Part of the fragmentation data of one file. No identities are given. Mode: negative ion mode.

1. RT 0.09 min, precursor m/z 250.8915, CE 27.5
[61.988:100]
[188.904:17]
[120.960:13]

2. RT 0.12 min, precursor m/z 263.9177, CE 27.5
[85.004:100]
[61.988:34]

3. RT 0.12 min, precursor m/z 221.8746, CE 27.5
[159.887:100]
[61.988:79]
[106.918:34]

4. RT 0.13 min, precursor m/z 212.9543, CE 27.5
[61.988:100]
[180.859:38]
[212.953:33]
[63.992:28]
[62.985:15]

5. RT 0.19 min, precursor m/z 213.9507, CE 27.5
[61.988:100]
[213.951:55]
[63.993:46]

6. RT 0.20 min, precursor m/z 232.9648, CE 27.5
[85.004:100]
[232.965:34]
[61.988:27]
[164.964:7]
[189.959:5]

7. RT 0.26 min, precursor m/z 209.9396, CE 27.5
[61.988:100]

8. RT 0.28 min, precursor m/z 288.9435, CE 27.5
[216.959:100]
[61.988:31]

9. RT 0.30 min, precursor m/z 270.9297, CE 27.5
[65.998:100]
[99.926:100]
[115.921:65]

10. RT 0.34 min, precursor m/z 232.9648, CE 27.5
[85.004:100]
[232.965:35]
[61.988:26]
[164.964:6]
[189.959:5]

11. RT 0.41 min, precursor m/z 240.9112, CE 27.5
[196.984:100]
[61.988:91]
[130.993:64]
[118.918:61]
[212.920:32]
[68.996:20]
[197.856:15]
[220.984:11]
[192.989:8]
[148.916:7]

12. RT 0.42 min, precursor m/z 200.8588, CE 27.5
[200.859:100]
[99.926:88]
[116.929:7]
[106.918:6]
[61.988:5]
[115.921:4]
[155.887:4]
[108.923:4]
[100.926:4]
[139.113:4]

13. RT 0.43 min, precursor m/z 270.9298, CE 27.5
[65.998:100]
[99.926:79]

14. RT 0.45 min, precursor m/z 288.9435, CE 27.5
[216.959:100]
[61.988:39]

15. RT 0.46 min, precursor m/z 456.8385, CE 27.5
[116.929:100]
[146.966:80]
[68.778:67]

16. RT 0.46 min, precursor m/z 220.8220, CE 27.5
[220.822:100]
[99.926:40]
[136.892:18]
[104.996:14]
[192.989:14]
[154.992:13]

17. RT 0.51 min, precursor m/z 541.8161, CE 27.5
[146.965:100]
[116.928:93]

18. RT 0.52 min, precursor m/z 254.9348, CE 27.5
[116.929:100]
[99.926:58]

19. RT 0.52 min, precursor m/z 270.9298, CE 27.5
[99.926:100]
[65.998:96]
[115.921:71]

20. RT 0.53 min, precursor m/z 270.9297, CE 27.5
[99.926:100]
[65.998:90]
[116.929:45]
[85.004:45]

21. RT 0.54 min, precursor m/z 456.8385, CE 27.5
[116.929:100]
[146.966:55]
[201.906:54]

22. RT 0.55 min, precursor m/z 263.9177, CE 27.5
[85.004:100]
[61.988:32]

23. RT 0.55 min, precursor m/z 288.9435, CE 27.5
[216.959:100]
[146.966:45]
[61.988:42]

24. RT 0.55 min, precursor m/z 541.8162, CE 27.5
[146.966:100]
[116.929:94]

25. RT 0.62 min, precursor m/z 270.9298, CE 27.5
[99.926:100]
[65.998:90]

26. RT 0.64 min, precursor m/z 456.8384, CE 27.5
[116.929:100]
[146.966:69]
[201.906:60]

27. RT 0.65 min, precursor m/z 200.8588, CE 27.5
[200.859:100]
[99.926:97]
[116.929:7]
[100.926:4]
[115.921:4]
[155.887:4]
[61.988:4]
[106.919:3]
[139.113:3]
[108.923:2]

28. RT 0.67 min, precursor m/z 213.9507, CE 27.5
[61.988:100]
[213.951:36]
[63.993:33]
[106.919:26]

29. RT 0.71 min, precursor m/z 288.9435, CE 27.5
[216.959:100]
[61.988:42]

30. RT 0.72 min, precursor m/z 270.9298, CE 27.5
[65.998:100]
[99.926:94]
[115.921:64]
[85.004:43]

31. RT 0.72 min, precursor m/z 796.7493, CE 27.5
[68.853:100]

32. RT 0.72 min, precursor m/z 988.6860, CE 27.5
[648.774:100]

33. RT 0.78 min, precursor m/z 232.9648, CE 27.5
[85.004:100]
[61.988:26]
[232.965:25]
[164.964:5]
[189.959:4]
[197.857:2]

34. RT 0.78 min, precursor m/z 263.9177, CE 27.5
[85.004:100]

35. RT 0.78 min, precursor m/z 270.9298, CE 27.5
[99.926:100]
[65.998:95]
[115.921:56]
[85.004:55]

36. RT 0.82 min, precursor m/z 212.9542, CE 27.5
[61.988:100]
[180.859:34]
[212.952:30]
[63.993:29]

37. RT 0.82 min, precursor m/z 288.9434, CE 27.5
[216.959:100]
[61.988:56]

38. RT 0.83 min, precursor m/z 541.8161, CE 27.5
[116.928:100]

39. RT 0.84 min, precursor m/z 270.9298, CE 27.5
[65.998:100]
[99.926:80]
[115.921:76]

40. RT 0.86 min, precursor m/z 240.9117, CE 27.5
[61.988:100]
[118.918:73]
[196.984:51]
[212.920:32]
[130.993:31]
[68.996:11]
[148.916:7]
[220.984:6]
[164.911:5]
[197.856:5]

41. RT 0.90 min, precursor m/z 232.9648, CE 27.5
[85.004:100]
[232.965:34]
[61.988:24]
[164.964:6]
[189.959:6]

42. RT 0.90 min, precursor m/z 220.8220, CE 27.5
[220.822:100]
[99.926:35]
[136.892:17]
[154.993:16]
[104.996:13]
[192.989:12]
[61.988:12]

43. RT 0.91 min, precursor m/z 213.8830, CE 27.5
[61.988:100]
[170.988:23]
[182.859:21]

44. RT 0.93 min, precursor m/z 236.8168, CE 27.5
[199.851:100]
[136.892:67]
[236.817:60]
[201.850:18]
[99.926:14]
[158.886:11]

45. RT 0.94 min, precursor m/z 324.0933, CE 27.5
[116.035:100]
[87.009:60]

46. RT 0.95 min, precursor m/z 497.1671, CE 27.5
[171.984:100]
[497.168:78]

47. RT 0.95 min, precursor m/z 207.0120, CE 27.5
[207.012:100]
[161.885:21]
[160.886:20]
[130.993:18]
[174.861:17]
[92.996:14]
[158.987:14]
[143.050:14]
[61.988:10]
[186.982:9]

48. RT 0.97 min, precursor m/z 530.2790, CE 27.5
[530.279:100]

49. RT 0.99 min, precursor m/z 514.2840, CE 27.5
[514.285:100]

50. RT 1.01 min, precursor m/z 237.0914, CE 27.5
[237.091:100]
[79.957:12]
[99.926:12]
[204.879:8]
[199.852:8]
[158.886:8]
[80.965:8]
[136.892:6]

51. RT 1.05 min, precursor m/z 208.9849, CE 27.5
[61.988:100]
[124.007:18]

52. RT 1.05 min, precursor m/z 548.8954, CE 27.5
[146.966:100]
[61.988:34]

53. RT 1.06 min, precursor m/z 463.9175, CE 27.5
[146.966:100]
[61.988:56]

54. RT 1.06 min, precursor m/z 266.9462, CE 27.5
[116.929:100]
[135.031:94]
[249.943:57]
[85.004:56]
[234.956:53]
[266.946:51]
[115.921:26]
[125.929:20]
[99.926:12]
[133.016:12]

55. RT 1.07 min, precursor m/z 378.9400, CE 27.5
[146.966:100]
[61.988:78]

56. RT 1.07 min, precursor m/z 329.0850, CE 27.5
[61.988:100]
[69.049:22]

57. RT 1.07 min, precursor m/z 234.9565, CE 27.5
[234.956:100]
[170.987:86]
[133.015:51]
[134.023:38]
[99.926:27]

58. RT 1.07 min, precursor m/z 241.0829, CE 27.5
[196.984:100]
[61.988:88]
[118.918:62]
[130.993:61]
[212.920:27]
[68.996:21]
[220.984:10]
[148.916:9]
[192.989:6]
[198.068:5]

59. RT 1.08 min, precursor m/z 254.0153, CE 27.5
[61.988:100]
[98.335:9]

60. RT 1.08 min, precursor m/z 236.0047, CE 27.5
[61.988:100]
[142.998:13]
[68.849:13]
